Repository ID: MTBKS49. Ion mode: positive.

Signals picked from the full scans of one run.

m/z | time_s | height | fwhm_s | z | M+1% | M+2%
186.971 | 10 | 2.1e2 | 3 | - | - | -
182.961 | 13 | 1.2e2 | 8 | - | - | -
186.970 | 20 | 2.4e2 | 5 | - | - | -
186.977 | 24 | 1.8e2 | 4 | - | - | -
182.962 | 25 | 1.1e2 | 7 | - | - | -
186.972 | 28 | 2.4e2 | 5 | - | - | -
186.971 | 36 | 2.4e2 | 7 | - | - | -
186.973 | 40 | 2.3e2 | 6 | - | - | -
200.934 | 43 | 3.2e2 | 5 | - | - | -
312.913 | 43 | 2.5e2 | 4 | - | - | -
239.963 | 43 | 1.9e2 | 4 | 1 | 24 | -
426.895 | 43 | 1.2e2 | 3 | - | - | -
243.010 | 43 | 1.2e2 | 3 | - | - | -
670.821 | 43 | 1.2e2 | 3 | 1 | 64 | -
198.932 | 43 | 1.3e3 | 4 | - | - | -
214.910 | 43 | 1.1e3 | 5 | - | - | -
182.958 | 43 | 8.0e2 | 4 | - | - | -
458.847 | 43 | 7.7e2 | 4 | 1 | 24 | 26
223.984 | 43 | 6.7e2 | 4 | - | - | -
328.890 | 43 | 5.4e2 | 4 | - | - | -
442.869 | 43 | 5.2e2 | 4 | 1 | 37 | 40
112.005 | 43 | 4.7e2 | 5 | - | - | -
111.009 | 43 | 4.5e2 | 5 | - | - | -
344.867 | 43 | 4.4e2 | 4 | - | - | -
572.828 | 43 | 4.1e2 | 4 | 1 | 44 | 47
184.959 | 43 | 3.1e2 | 4 | 1 | 19 | -
183.961 | 43 | 3.0e2 | 4 | - | - | -
225.983 | 43 | 2.7e2 | 4 | 1 | 19 | -
556.849 | 43 | 2.5e2 | 4 | 1 | 51 | 62
400.896 | 43 | 2.1e2 | 4 | - | - | -
114.988 | 43 | 1.6e2 | 4 | - | - | -
702.782 | 43 | 1.6e2 | 4 | 1 | 64 | -
604.787 | 43 | 1.2e2 | 3 | - | - | -
415.872 | 43 | 1.1e2 | 4 | - | - | -
399.902 | 43 | 1.1e2 | 3 | - | - | -
109.999 | 44 | 1.1e3 | 4 | - | - | -
125.982 | 44 | 6.8e2 | 5 | - | - | -
199.938 | 44 | 3.6e2 | 4 | - | - | -
474.824 | 44 | 3.5e2 | 4 | 1 | 14 | -
588.807 | 44 | 3.4e2 | 4 | 1 | 34 | 35
224.988 | 44 | 2.5e2 | 4 | - | - | -
398.898 | 44 | 2.4e2 | 4 | - | - | -
128.018 | 44 | 2.4e2 | 5 | - | - | -
200.969 | 44 | 2.3e2 | 4 | - | - | -
151.034 | 44 | 2.2e2 | 5 | - | - | -
416.872 | 44 | 2.2e2 | 4 | - | - | -
414.872 | 44 | 2.0e2 | 4 | - | - | -
216.949 | 44 | 1.5e2 | 4 | - | - | -
110.315 | 44 | 1.5e2 | 3 | - | - | -
686.805 | 44 | 1.5e2 | 3 | - | - | -
432.849 | 44 | 1.4e2 | 4 | - | - | -
330.891 | 44 | 1.2e2 | 4 | - | - | -
236.901 | 46 | 2.5e2 | 2 | - | - | -
336.836 | 46 | 1.2e3 | 3 | - | - | -
320.859 | 46 | 1.2e3 | 2 | 1 | 22 | 42
488.783 | 46 | 3.9e2 | 3 | - | - | -
504.759 | 46 | 3.8e2 | 3 | - | - | -
338.838 | 46 | 3.4e2 | 2 | - | - | -
420.799 | 46 | 3.2e2 | 3 | - | - | -
404.821 | 46 | 2.6e2 | 3 | - | - | -
490.781 | 46 | 2.0e2 | 3 | - | - | -
572.745 | 46 | 1.8e2 | 3 | - | - | -
578.703 | 47 | 2.0e2 | 5 | - | - | -
494.742 | 47 | 1.8e2 | 3 | - | - | -
746.624 | 47 | 1.5e2 | 4 | - | - | -
662.665 | 47 | 1.4e2 | 3 | - | - | -
206.879 | 47 | 1.9e3 | 4 | - | - | -
380.760 | 47 | 6.3e2 | 3 | - | - | -
632.645 | 47 | 5.2e2 | 3 | - | - | -
716.608 | 47 | 4.7e2 | 2 | - | - | -
464.722 | 47 | 4.1e2 | 3 | - | - | -
800.567 | 47 | 3.9e2 | 2 | - | - | -
718.603 | 47 | 3.8e2 | 2 | - | - | -
634.645 | 47 | 3.5e2 | 2 | - | - | -
296.800 | 47 | 3.5e2 | 2 | - | - | -
802.567 | 47 | 3.0e2 | 2 | - | - | -
382.758 | 47 | 2.7e2 | 2 | - | - | -
970.495 | 47 | 2.4e2 | 2 | - | - | -
466.720 | 47 | 1.8e2 | 2 | - | - | -
924.534 | 47 | 1.4e2 | 2 | - | - | -
1166.424 | 47 | 1.2e2 | 2 | - | - | -
548.687 | 48 | 3.7e2 | 3 | - | - | -
884.534 | 48 | 3.0e2 | 2 | - | - | -
886.527 | 48 | 2.6e2 | 2 | - | - | -
968.499 | 48 | 2.4e2 | 2 | - | - | -
616.666 | 48 | 2.1e2 | 3 | - | - | -
700.629 | 48 | 2.1e2 | 3 | - | - | -
784.590 | 48 | 1.9e2 | 2 | - | - | -
1036.475 | 48 | 1.6e2 | 3 | - | - | -
1222.380 | 48 | 1.5e2 | 3 | - | - | -
1122.436 | 48 | 1.5e2 | 3 | - | - | -
1000.503 | 48 | 1.5e2 | 3 | 1 | 58 | -
672.680 | 48 | 1.5e2 | 3 | - | - | -
1306.349 | 48 | 1.3e2 | 3 | - | - | -
1120.437 | 48 | 1.3e2 | 2 | - | - | -
840.577 | 48 | 1.3e2 | 2 | - | - | -
1008.497 | 48 | 1.3e2 | 3 | - | - | -
1124.436 | 48 | 1.3e2 | 3 | - | - | -
740.664 | 48 | 1.2e2 | 3 | - | - | -
926.553 | 48 | 1.2e2 | 4 | - | - | -
948.528 | 48 | 1.2e2 | 3 | - | - | -
1168.433 | 48 | 1.1e2 | 4 | - | - | -
790.558 | 48 | 1.1e2 | 2 | - | - | -
290.837 | 48 | 3.6e3 | 2 | - | - | -
542.721 | 48 | 2.6e3 | 3 | - | - | -
458.760 | 48 | 1.9e3 | 3 | - | - | -
292.842 | 48 | 1.5e3 | 3 | - | - | -
544.722 | 48 | 1.4e3 | 4 | - | - | -
122.920 | 48 | 1.4e3 | 4 | - | - | -
460.761 | 48 | 9.3e2 | 2 | - | - | -
208.881 | 48 | 6.5e2 | 3 | - | - | -
626.685 | 48 | 5.1e2 | 2 | - | - | -
526.750 | 48 | 4.6e2 | 2 | - | - | -
710.645 | 48 | 4.6e2 | 2 | - | - | -
878.567 | 48 | 3.8e2 | 3 | - | - | -
124.922 | 48 | 3.6e2 | 3 | - | - | -
546.720 | 48 | 3.5e2 | 2 | - | - | -
274.868 | 48 | 3.0e2 | 3 | - | - | -
796.608 | 48 | 2.8e2 | 3 | - | - | -
1046.478 | 48 | 2.4e2 | 2 | - | - | -
291.846 | 48 | 2.4e2 | 2 | - | - | -
462.761 | 48 | 2.2e2 | 2 | - | - | -
528.745 | 48 | 2.1e2 | 2 | - | - | -
294.842 | 48 | 2.1e2 | 3 | - | - | -
954.513 | 48 | 2.0e2 | 3 | - | - | -
870.547 | 48 | 1.7e2 | 2 | - | - | -
778.627 | 48 | 1.6e2 | 3 | - | - | -
694.674 | 48 | 1.5e2 | 3 | - | - | -
610.714 | 48 | 1.5e2 | 3 | - | - | -
1030.490 | 48 | 1.4e2 | 2 | - | - | -
1216.408 | 48 | 1.3e2 | 4 | - | - | -
714.643 | 48 | 1.3e2 | 3 | - | - | -
1198.422 | 48 | 1.3e2 | 3 | - | - | -
358.828 | 48 | 1.2e2 | 3 | - | - | -
296.062 | 49 | 5.0e2 | 2 | - | - | -
222.026 | 49 | 1.6e2 | 3 | - | - | -
240.860 | 50 | 1.4e3 | 4 | - | - | -
341.810 | 50 | 1.2e3 | 4 | - | - | -
747.615 | 50 | 6.7e2 | 4 | - | - | -
947.519 | 50 | 6.0e2 | 3 | - | - | -
949.519 | 50 | 4.8e2 | 3 | - | - | -
343.810 | 50 | 4.6e2 | 4 | - | - | -
444.761 | 50 | 4.5e2 | 4 | - | - | -
1048.472 | 50 | 4.2e2 | 5 | - | - | -
242.861 | 50 | 4.0e2 | 4 | - | - | -
1050.468 | 50 | 3.7e2 | 3 | - | - | -
1149.425 | 50 | 3.1e2 | 2 | - | - | -
1252.376 | 50 | 2.6e2 | 4 | - | - | -
729.644 | 50 | 2.4e2 | 4 | - | - | -
830.590 | 50 | 2.3e2 | 5 | - | - | -
850.576 | 50 | 2.0e2 | 4 | - | - | -
1353.333 | 50 | 1.8e2 | 2 | - | - | -
1032.496 | 50 | 1.6e2 | 3 | - | - | -
1034.496 | 50 | 1.4e2 | 6 | - | - | -
1133.440 | 50 | 1.3e2 | 3 | - | - | -
1020.456 | 50 | 1.3e2 | 3 | - | - | -
1254.381 | 50 | 1.2e2 | 3 | - | - | -
644.663 | 50 | 1.6e3 | 4 | - | - | -
543.712 | 50 | 1.1e3 | 4 | - | - | -
442.761 | 50 | 1.1e3 | 4 | - | - | -
745.615 | 50 | 1.0e3 | 3 | - | - | -
646.662 | 50 | 8.6e2 | 4 | - | - | -
846.568 | 50 | 7.9e2 | 5 | - | - | -
545.710 | 50 | 6.3e2 | 4 | - | - | -
848.565 | 50 | 5.5e2 | 5 | - | - | -
515.692 | 50 | 3.0e2 | 5 | - | - | -
628.692 | 50 | 2.9e2 | 4 | - | - | -
414.743 | 50 | 1.9e2 | 5 | - | - | -
951.520 | 50 | 1.7e2 | 3 | - | - | -
749.613 | 50 | 1.7e2 | 4 | - | - | -
931.552 | 50 | 1.5e2 | 5 | - | - | -
1250.386 | 50 | 1.5e2 | 6 | - | - | -
1052.481 | 50 | 1.2e2 | 4 | - | - | -
104.100 | 51 | 9.0e2 | 10 | - | - | -
130.047 | 51 | 3.8e2 | 11 | 1 | 10 | -
105.109 | 51 | 1.3e2 | 7 | - | - | -
270.198 | 51 | 1.1e2 | 3 | - | - | -
148.057 | 51 | 3.8e2 | 11 | - | - | -
818.546 | 52 | 1.2e2 | 3 | - | - | -
455.110 | 53 | 1.3e2 | 2 | - | - | -
293.061 | 54 | 1.1e2 | 3 | - | - | -
482.024 | 54 | 2.5e2 | 2 | 1 | 17 | -
381.066 | 55 | 2.9e3 | 6 | - | - | -
543.123 | 55 | 1.2e3 | 7 | 1 | 21 | 15
614.912 | 55 | 3.0e2 | 3 | - | - | -
365.098 | 55 | 1.4e2 | 7 | - | - | -
499.946 | 55 | 6.2e2 | 4 | 1 | 17 | 33
263.011 | 55 | 4.3e2 | 7 | 1 | 12 | -
649.885 | 55 | 1.4e2 | 4 | - | - | -
616.909 | 55 | 1.2e2 | 2 | - | - | -
513.957 | 56 | 2.4e3 | 5 | 1 | 19 | 35
517.958 | 56 | 1.5e2 | 5 | - | - | -
988.964 | 56 | 1.4e2 | 5 | 1 | 46 | -
497.982 | 56 | 1.3e2 | 6 | - | - | -
277.026 | 57 | 2.3e2 | 4 | - | - | -
346.044 | 57 | 1.7e2 | 3 | - | - | -
308.084 | 57 | 6.0e2 | 6 | 1 | 16 | 8
118.085 | 57 | 1.3e2 | 4 | - | - | -
783.089 | 58 | 1.2e2 | 5 | - | - | -
652.220 | 58 | 1.1e2 | 6 | 1 | 30 | -
396.044 | 59 | 1.9e3 | 6 | 1 | 22 | 24
476.003 | 59 | 1.1e3 | 6 | 1 | 18 | 28
358.092 | 59 | 1.0e3 | 4 | 1 | 17 | 13
196.041 | 59 | 9.2e2 | 6 | 1 | 13 | 13
585.101 | 59 | 4.1e2 | 3 | - | - | -
836.083 | 59 | 3.1e2 | 4 | 1 | 32 | 60
116.069 | 59 | 1.9e2 | 5 | - | - | -
462.000 | 59 | 1.7e2 | 6 | - | - | -
966.968 | 59 | 1.7e2 | 4 | - | - | -
951.003 | 59 | 1.6e2 | 4 | - | - | -
913.051 | 59 | 1.6e2 | 4 | - | - | -
834.089 | 59 | 1.3e2 | 4 | - | - | -
833.091 | 59 | 1.2e2 | 3 | - | - | -
490.167 | 59 | 1.2e2 | 7 | - | - | -
344.077 | 59 | 1.1e2 | 6 | - | - | -
438.050 | 59 | 1.1e2 | 4 | - | - | -
587.102 | 59 | 1.1e2 | 4 | - | - | -
505.148 | 59 | 1.1e2 | 2 | - | - | -
968.970 | 59 | 5.4e2 | 4 | 1 | 36 | 74
954.960 | 59 | 2.2e2 | 3 | 1 | 43 | 78
972.966 | 59 | 1.7e2 | 4 | - | - | -
146.061 | 59 | 1.6e2 | 5 | - | - | -
495.964 | 59 | 1.5e2 | 7 | - | - | -
491.965 | 59 | 1.2e2 | 7 | - | - | -
931.006 | 59 | 1.2e2 | 4 | - | - | -
493.968 | 61 | 2.7e2 | 7 | 1 | 27 | 62
230.986 | 62 | 1.3e2 | 13 | - | - | -
324.965 | 70 | 3.8e2 | 5 | - | - | -
231.972 | 70 | 2.7e2 | 11 | 1 | 19 | -
326.962 | 70 | 1.9e2 | 4 | - | - | -
322.965 | 70 | 1.2e2 | 4 | - | - | -
236.949 | 71 | 1.6e2 | 8 | - | - | -
229.967 | 71 | 1.5e2 | 8 | - | - | -
233.965 | 71 | 1.3e2 | 8 | - | - | -
236.952 | 71 | 1.6e2 | 6 | - | - | -
140.994 | 75 | 1.6e2 | 82 | - | - | -
118.085 | 78 | 2.7e2 | 3 | 1 | 8 | -
481.950 | 78 | 2.3e2 | 3 | - | - | -
477.951 | 78 | 1.4e2 | 3 | - | - | -
182.028 | 78 | 1.1e2 | 3 | - | - | -
479.955 | 79 | 3.9e2 | 4 | - | - | -
184.983 | 81 | 2.6e2 | 121 | - | - | -
141.957 | 81 | 2.5e2 | 84 | - | - | -
101.965 | 82 | 1.3e2 | 84 | - | - | -
186.974 | 84 | 1.4e2 | 21 | - | - | -
150.058 | 84 | 1.5e2 | 8 | - | - | -
308.080 | 86 | 1.8e3 | 9 | - | - | -
310.083 | 87 | 2.1e2 | 7 | - | - | -
309.089 | 87 | 3.9e2 | 8 | - | - | -
179.047 | 87 | 1.8e2 | 8 | - | - | -
294.958 | 87 | 1.1e2 | 9 | - | - | -
289.976 | 89 | 3.0e2 | 9 | 1 | 13 | -
291.969 | 89 | 1.5e2 | 4 | - | - | -
437.967 | 89 | 1.2e2 | 5 | - | - | -
440.976 | 89 | 2.7e2 | 6 | 1 | 17 | 43
291.965 | 89 | 1.5e2 | 9 | - | - | -
685.995 | 90 | 2.4e2 | 8 | 1 | 26 | 56
178.033 | 93 | 1.6e2 | 10 | - | - | -
251.963 | 93 | 1.1e2 | 8 | - | - | -
493.967 | 94 | 1.2e3 | 7 | 1 | 23 | 56
358.093 | 94 | 4.6e2 | 6 | 1 | 14 | 12
491.967 | 94 | 3.6e2 | 7 | 1 | 23 | -
146.062 | 94 | 1.9e2 | 8 | 1 | 14 | -
396.048 | 94 | 1.9e2 | 5 | 1 | 15 | 26
931.017 | 94 | 1.4e2 | 4 | 1 | 39 | 67
196.042 | 94 | 6.0e2 | 6 | 1 | 10 | 13
968.972 | 94 | 2.5e2 | 5 | 1 | 38 | 84
497.963 | 94 | 1.8e2 | 8 | - | - | -
496.962 | 94 | 1.3e2 | 6 | - | - | -
476.005 | 94 | 1.1e2 | 6 | 1 | 25 | 27
411.003 | 95 | 2.5e2 | 7 | 1 | 34 | 21
639.024 | 95 | 1.6e2 | 4 | 1 | 24 | 48
414.014 | 95 | 1.9e2 | 7 | - | - | -
211.961 | 99 | 1.4e2 | 11 | 1 | 16 | -
326.963 | 99 | 1.2e2 | 9 | 1 | 16 | -
256.971 | 100 | 3.9e2 | 11 | - | - | -
228.964 | 100 | 2.0e2 | 12 | - | - | -
254.985 | 100 | 5.1e2 | 11 | - | - | -
215.956 | 100 | 2.5e2 | 11 | 1 | 13 | 18
213.961 | 101 | 5.1e2 | 12 | - | - | -
143.957 | 104 | 4.2e2 | 133 | - | - | -
145.953 | 106 | 2.0e2 | 85 | - | - | -
332.130 | 107 | 3.3e2 | 4 | - | - | -
332.128 | 107 | 2.8e2 | 4 | - | - | -
217.967 | 110 | 1.2e2 | 7 | - | - | -
215.976 | 111 | 2.2e2 | 6 | - | - | -
182.079 | 111 | 1.7e2 | 6 | - | - | -
171.989 | 111 | 1.1e2 | 7 | - | - | -
186.969 | 115 | 1.8e2 | 7 | - | - | -
268.099 | 116 | 1.5e2 | 4 | - | - | -
507.986 | 117 | 2.3e2 | 3 | 1 | 20 | 46
132.098 | 119 | 5.4e2 | 5 | 1 | 12 | -
140.033 | 122 | 1.1e2 | 4 | - | - | -
186.968 | 123 | 1.9e2 | 15 | - | - | -
342.137 | 127 | 1.2e2 | 4 | - | - | -
180.085 | 127 | 1.5e2 | 4 | - | - | -
142.006 | 130 | 1.2e2 | 5 | - | - | -
254.157 | 132 | 1.3e2 | 5 | - | - | -
146.061 | 139 | 3.0e2 | 6 | 1 | 14 | 8
247.986 | 139 | 1.2e2 | 5 | - | - | -
226.066 | 141 | 4.4e2 | 3 | 1 | 14 | -
210.072 | 141 | 2.0e2 | 3 | - | - | -
158.960 | 145 | 1.9e2 | 157 | 1 | 11 | -
186.966 | 145 | 1.6e2 | 13 | - | - | -
166.081 | 149 | 8.5e2 | 4 | - | - | -
120.077 | 149 | 5.3e2 | 4 | 1 | 14 | -
240.045 | 149 | 1.6e2 | 3 | - | - | -
167.088 | 149 | 1.3e2 | 3 | - | - | -
197.040 | 150 | 3.3e2 | 4 | 1 | 13 | -
520.976 | 151 | 3.8e2 | 7 | 1 | 25 | 50
385.100 | 151 | 3.7e2 | 7 | 1 | 23 | -
146.058 | 151 | 3.1e2 | 8 | 1 | 14 | -
223.050 | 151 | 2.3e2 | 7 | - | - | -
517.968 | 151 | 1.5e2 | 8 | - | - | -
518.980 | 151 | 1.1e2 | 4 | - | - | -
433.018 | 154 | 1.6e2 | 4 | 1 | 18 | 52
384.108 | 155 | 1.1e2 | 3 | - | - | -
220.114 | 158 | 2.4e2 | 3 | - | - | -
536.015 | 167 | 1.2e2 | 4 | 1 | 19 | 54
192.138 | 168 | 1.5e2 | 3 | - | - | -
186.965 | 177 | 1.5e2 | 27 | - | - | -
140.993 | 179 | 1.1e2 | 28 | - | - | -
485.112 | 180 | 8.5e2 | 3 | 1 | 22 | 16
425.043 | 188 | 1.2e2 | 3 | 1 | 16 | -
384.017 | 188 | 1.1e2 | 2 | - | - | -
188.065 | 188 | 6.9e2 | 3 | 1 | 18 | -
205.092 | 188 | 4.6e2 | 3 | - | - | -
550.031 | 199 | 4.9e2 | 3 | 1 | 24 | 54
252.104 | 199 | 4.7e2 | 3 | 1 | 15 | 11
414.156 | 199 | 4.3e2 | 3 | - | - | -
234.095 | 199 | 1.7e2 | 3 | 1 | 12 | -
548.028 | 199 | 1.7e2 | 3 | - | - | -
308.024 | 199 | 1.3e2 | 2 | - | - | -
202.122 | 200 | 3.2e2 | 3 | - | - | -
502.978 | 200 | 1.2e2 | 5 | 1 | 32 | -
504.979 | 200 | 7.2e2 | 4 | 1 | 23 | 53
130.062 | 200 | 5.4e2 | 4 | 1 | 15 | -
207.055 | 200 | 4.5e2 | 4 | 1 | 13 | 8
369.104 | 200 | 2.7e2 | 2 | 1 | 20 | 9
508.975 | 200 | 1.2e2 | 5 | - | - | -
757.213 | 210 | 4.0e2 | 3 | 1 | 39 | 8
611.153 | 210 | 1.2e2 | 3 | 1 | 27 | -
141.956 | 211 | 1.1e2 | 9 | - | - | -
113.963 | 212 | 1.3e2 | 259 | - | - | -
186.967 | 214 | 1.3e2 | 4 | - | - | -
865.183 | 217 | 4.1e2 | 2 | - | - | -
427.113 | 217 | 4.1e2 | 3 | - | - | -
461.052 | 217 | 2.7e2 | 3 | 1 | 25 | 43
507.056 | 217 | 2.7e2 | 2 | 1 | 18 | -
443.087 | 217 | 2.5e2 | 3 | - | - | -
458.044 | 217 | 2.4e2 | 3 | - | - | -
867.178 | 217 | 2.1e2 | 2 | - | - | -
454.047 | 217 | 1.1e2 | 3 | - | - | -
231.026 | 217 | 2.2e2 | 3 | 2 | 20 | -
325.003 | 217 | 1.1e2 | 3 | - | - | -
440.138 | 220 | 1.2e2 | 3 | - | - | -
741.213 | 221 | 8.7e3 | 3 | 1 | 38 | 12
595.155 | 221 | 3.2e3 | 3 | 1 | 34 | 9
433.103 | 221 | 1.9e3 | 3 | 1 | 26 | 5
797.135 | 221 | 6.0e2 | 3 | 1 | 39 | 44
769.169 | 221 | 4.4e2 | 3 | 2 | 73 | -
763.200 | 221 | 3.4e2 | 3 | 1 | 37 | -
779.171 | 221 | 2.6e2 | 2 | - | - | -
1539.347 | 221 | 2.5e2 | 3 | - | - | -
770.664 | 221 | 1.9e2 | 3 | 2 | 50 | -
843.144 | 221 | 1.8e2 | 4 | - | - | -
1229.242 | 221 | 1.5e2 | 2 | - | - | -
1231.239 | 221 | 1.2e2 | 3 | - | - | -
836.140 | 221 | 1.2e2 | 3 | 1 | 32 | -
1535.342 | 221 | 1.1e2 | 2 | - | - | -
651.079 | 221 | 2.7e2 | 3 | 1 | 33 | 50
530.052 | 221 | 2.7e2 | 3 | 1 | 30 | 52
795.129 | 221 | 1.3e2 | 3 | 1 | 55 | -
648.073 | 221 | 1.1e2 | 3 | - | - | -
479.989 | 225 | 1.5e2 | 2 | 1 | 23 | 54
186.965 | 226 | 1.3e2 | 8 | - | - | -
330.024 | 229 | 6.5e2 | 3 | 1 | 17 | 50
328.027 | 229 | 1.1e2 | 3 | - | - | -
538.991 | 231 | 1.3e2 | 4 | 1 | 26 | -
399.114 | 232 | 7.5e2 | 3 | 1 | 20 | 8
160.072 | 232 | 7.4e2 | 3 | 1 | 13 | 2
534.990 | 232 | 7.2e2 | 3 | 1 | 24 | 54
237.065 | 232 | 4.7e2 | 3 | 1 | 17 | -
319.138 | 232 | 1.9e2 | 3 | - | - | -
334.012 | 232 | 1.2e2 | 3 | - | - | -
461.053 | 233 | 1.1e2 | 4 | - | - | -
458.044 | 233 | 1.1e2 | 2 | - | - | -
225.072 | 233 | 1.6e2 | 3 | - | - | -
427.116 | 233 | 1.3e2 | 2 | - | - | -
741.217 | 235 | 2.2e2 | 3 | 1 | 31 | -
611.154 | 235 | 6.0e2 | 3 | 1 | 30 | 11
186.967 | 237 | 1.2e2 | 3 | - | - | -
480.161 | 243 | 4.1e2 | 3 | - | - | -
510.171 | 243 | 1.5e2 | 3 | 1 | 36 | -
494.147 | 245 | 1.2e2 | 3 | - | - | -
382.137 | 245 | 2.9e2 | 3 | 1 | 23 | -
172.094 | 246 | 2.9e2 | 3 | 1 | 11 | -
138.978 | 246 | 1.2e2 | 145 | - | - | -
218.099 | 246 | 1.1e2 | 3 | - | - | -
480.161 | 248 | 2.9e2 | 4 | 1 | 27 | -
